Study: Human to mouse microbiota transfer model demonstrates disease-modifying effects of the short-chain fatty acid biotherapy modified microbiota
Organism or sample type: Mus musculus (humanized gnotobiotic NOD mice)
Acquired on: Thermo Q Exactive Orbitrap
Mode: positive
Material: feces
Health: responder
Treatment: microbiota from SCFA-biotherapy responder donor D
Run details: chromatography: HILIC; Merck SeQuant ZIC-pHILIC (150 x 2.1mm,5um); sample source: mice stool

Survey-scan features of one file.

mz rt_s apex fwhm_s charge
199.145 1224 1.8e6 19 -
292.653 1224 1.6e6 13 -
227.150 1224 1.4e6 21 -
200.189 1225 4.2e6 9 -
179.118 1225 3.2e6 26 -
224.128 1225 2.6e6 23 -
276.170 1225 2.4e6 17 -
391.234 1225 2.2e6 21 -
340.218 1225 1.9e6 13 -
365.240 1225 1.7e6 14 -
143.610 1225 1.7e6 10 -
366.203 1225 1.2e6 41 -
312.192 1226 4.5e6 24 -
338.221 1226 3.9e6 16 -
245.186 1226 3.8e6 17 -
322.176 1226 2.7e6 37 -
157.134 1226 1.8e6 19 -
158.118 1226 1.2e6 10 -
301.176 1226 2.1e6 28 -
92.043 1226 1.2e6 15 -
152.105 1227 4.4e6 15 -
145.622 1227 1.7e6 14 -
351.251 1227 1.4e6 8 -
364.245 1228 2.7e6 11 -
445.241 1228 2.2e6 14 -
341.764 1228 1.3e6 12 -
151.657 1229 4.1e6 14 -
163.108 1229 2.5e6 23 -
305.150 1229 2.1e6 25 -
373.174 1229 1.9e6 24 -
269.169 1229 1.6e6 8 -
228.143 1230 1.7e6 8 -
151.599 1232 3.7e6 8 -
384.212 1232 2.6e6 37 -
296.161 1232 2.1e6 17 -
242.150 1232 1.7e6 14 -
475.326 1232 1.5e6 14 -
201.124 1232 1.2e6 5 -
316.199 1232 1.1e6 6 -
240.143 1233 3.5e6 13 -
